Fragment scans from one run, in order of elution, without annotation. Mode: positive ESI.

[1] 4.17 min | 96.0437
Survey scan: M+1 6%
41.039,999 51.023,250 67.042,250 69.034,250 78.031,250

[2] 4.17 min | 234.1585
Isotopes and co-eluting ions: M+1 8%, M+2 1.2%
60.078,52 85.027,999 86.031,251 87.031,318

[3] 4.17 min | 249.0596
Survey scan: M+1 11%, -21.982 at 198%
87.029,999 103.017,999

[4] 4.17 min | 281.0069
59.061,999 60.062,999 136.080,666 147.039,666 150.016,333

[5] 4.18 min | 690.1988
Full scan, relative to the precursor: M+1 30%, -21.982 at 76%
244.088,999 324.062,259 325.039,259 325.059,130 366.053,130 366.077,389 366.093,130 408.082,518 408.102,389 468.085,130 469.086,515 469.110,644 486.077,130 486.108,130 486.129,389 529.121,130 570.136,130 570.156,389

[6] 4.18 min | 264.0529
40.960,128 59.058,128 67.976,257 72.078,128 85.025,128 86.095,257 98.976,257 158.025,128 159.866,128 160.042,999 160.054,257 178.050,128 186.013,257 186.026,385 204.014,128 204.040,257 217.087,128 222.120,128

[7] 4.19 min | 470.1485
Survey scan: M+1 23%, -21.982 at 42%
188.071,49 249.057,999 350.102,49 369.027,49

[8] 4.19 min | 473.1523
208.008,16 226.052,32 226.066,81 234.037,16 234.055,16 244.075,65 252.022,80 252.037,16 252.066,80 269.088,32 270.080,167 282.050,16 293.085,16 294.077,32 312.073,48 312.086,32 336.071,16 354.083,32 354.094,16 372.092,65 372.138,48 378.090,16 395.106,16 396.090,16 437.127,65 455.155,341 473.158,999

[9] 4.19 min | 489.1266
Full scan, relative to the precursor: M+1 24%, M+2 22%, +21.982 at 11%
244.070,333 268.024,333 286.041,333 388.082,666 431.099,333 471.106,999 471.128,666 473.155,333

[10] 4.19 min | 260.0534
74.057,500 202.026,500 216.034,999

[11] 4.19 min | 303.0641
80.947,749 80.954,250 81.996,250 197.030,500 199.055,749 243.042,999 243.059,500

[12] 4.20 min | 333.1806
67.021,103 104.101,207 112.069,207 120.079,207 274.102,103 315.161,103 333.184,999

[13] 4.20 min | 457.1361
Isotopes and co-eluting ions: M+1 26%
192.025,228 236.043,999 413.062,110

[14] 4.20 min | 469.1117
188.075,999 246.088,999 339.042,999 368.023,999

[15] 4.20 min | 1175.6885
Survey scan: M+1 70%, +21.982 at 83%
264.258,30 884.609,30 1115.769,30 1175.695,999

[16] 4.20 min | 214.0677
91.051,117 115.048,234 117.052,117 118.065,999 125.054,117 127.051,117 130.070,234 132.083,586 142.068,234 143.071,352 144.049,117 144.074,352 144.088,117 146.055,469 155.061,234 168.091,117 170.055,117 188.067,117

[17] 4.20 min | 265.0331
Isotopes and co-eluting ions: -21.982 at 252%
72.037,333 87.098,333 122.070,999 161.037,333

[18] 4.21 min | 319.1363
96.922,250 217.031,250 261.124,500 261.145,749 319.133,999

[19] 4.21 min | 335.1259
67.975,74 104.104,489 112.891,74 146.067,147 160.038,999 160.054,221 170.015,221 170.040,74 186.015,147 204.036,477 204.055,147 263.083,74 317.110,74 335.124,74

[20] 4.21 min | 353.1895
86.095,176 96.043,45 126.049,190 132.105,87 138.055,999 144.064,110 168.062,253 186.076,236 204.083,198

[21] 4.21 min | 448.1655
138.060,69 210.054,69 226.071,46 227.078,129 244.048,67 244.081,999 287.095,46

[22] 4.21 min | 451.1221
171.039,100 183.075,100 186.003,200 186.018,300 188.067,100 205.090,100 225.060,100 243.046,200 245.039,300 246.026,999 247.041,200 271.098,200 286.165,200 287.066,300 306.041,100 319.133,100 320.143,527 415.135,100 434.107,100

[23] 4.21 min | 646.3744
112.889,25 241.052,25 260.040,75 264.057,50 283.050,25 301.056,50 302.047,25 320.050,50 320.075,50 324.067,25 347.101,25 361.069,25 425.130,50 588.052,25 644.337,25 646.368,999

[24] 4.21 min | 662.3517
249.057,52 265.040,52 338.091,52 380.093,52 441.135,52 646.350,52 646.383,52 662.350,999

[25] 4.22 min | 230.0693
43.053,999 44.048,666 54.984,333 69.065,333 72.077,333 85.022,333 86.095,999 98.973,999 98.982,333 109.024,333 122.033,333 124.048,333 148.079,333

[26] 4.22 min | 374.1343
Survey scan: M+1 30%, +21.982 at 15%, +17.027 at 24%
81.997,250 126.020,250 156.009,250 170.004,500 170.015,500 197.040,500 199.055,999 243.031,749 243.051,999 329.126,250

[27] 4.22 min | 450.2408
112.885,113 154.072,113 188.067,113 218.038,113 228.095,113 236.041,113 236.056,113 237.044,113 243.048,113 244.081,226 245.088,113 246.088,113 249.044,113 275.131,113 285.162,226 289.103,113 301.134,113 319.146,999 319.176,113

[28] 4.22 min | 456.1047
146.056,145 212.101,145 252.004,145 265.024,436 283.017,145 297.194,145 324.072,145 325.186,145 340.052,436 340.073,145 355.060,145 366.064,145 368.088,145 368.113,145 394.043,290 394.068,145 412.066,830 412.086,999

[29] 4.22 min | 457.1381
192.025,177 218.030,45 236.048,999 265.028,45 290.048,45 413.071,45

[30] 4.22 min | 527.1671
174.036,191 249.055,48 264.258,48 265.012,48 306.083,999 324.996,48 342.305,96 469.099,272 469.126,143

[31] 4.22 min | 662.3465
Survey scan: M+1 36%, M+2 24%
249.073,48 397.109,48 449.098,48 449.122,48 458.113,48 604.139,48 660.275,95 662.350,999

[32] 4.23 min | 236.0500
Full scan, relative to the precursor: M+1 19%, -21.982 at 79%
62.982,999 115.040,250 120.005,250 124.059,250 173.068,250 192.017,250

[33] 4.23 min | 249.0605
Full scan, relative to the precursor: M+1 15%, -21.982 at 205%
71.048,999 76.018,500 86.059,500 102.030,500 117.983,500 118.032,500 118.992,999

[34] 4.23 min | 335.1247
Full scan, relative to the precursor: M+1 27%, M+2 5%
67.978,169 67.983,85 104.104,338 126.017,85 146.055,85 158.023,169 160.040,896 170.011,169 186.018,254 186.032,85 188.071,169 204.038,999 243.039,85 290.095,85 317.125,85

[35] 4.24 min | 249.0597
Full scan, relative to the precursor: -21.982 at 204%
86.061,666 118.030,999 118.036,333 118.044,333 118.998,666 162.021,333

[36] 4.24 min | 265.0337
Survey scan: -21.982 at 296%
72.043,500 86.096,500 87.098,500 88.105,500 100.075,999 122.068,999 148.035,500

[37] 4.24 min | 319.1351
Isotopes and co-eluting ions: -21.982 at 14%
96.919,61 139.998,121 142.019,61 144.025,121 170.036,121 172.990,61 174.034,61 188.026,61 188.038,61 217.019,61 261.131,243 261.149,182 319.138,999

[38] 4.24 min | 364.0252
70.069,999 139.995,500 142.955,999 203.000,500 217.108,500 243.066,500 244.068,999 306.156,999 323.116,500

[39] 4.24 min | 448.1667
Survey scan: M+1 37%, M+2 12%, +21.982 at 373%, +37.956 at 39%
96.000,46 225.999,46 226.058,92 226.066,92 227.071,184 243.046,184 244.048,180 244.079,999 249.055,92 260.053,46 287.021,46 311.073,46 316.060,92 317.053,46 328.132,46 403.104,92 403.135,46 406.998,46 430.107,46 431.128,46

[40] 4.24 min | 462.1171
132.094,54 147.060,54 166.076,54 177.112,54 192.024,214 214.003,107 236.039,214 236.065,54 241.063,54 244.059,54 248.306,54 249.059,999 258.036,54 341.004,54 341.030,107 418.083,107

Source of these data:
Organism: Homo sapiens
Acquired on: ABI Sciex 6600 TripleTOF
This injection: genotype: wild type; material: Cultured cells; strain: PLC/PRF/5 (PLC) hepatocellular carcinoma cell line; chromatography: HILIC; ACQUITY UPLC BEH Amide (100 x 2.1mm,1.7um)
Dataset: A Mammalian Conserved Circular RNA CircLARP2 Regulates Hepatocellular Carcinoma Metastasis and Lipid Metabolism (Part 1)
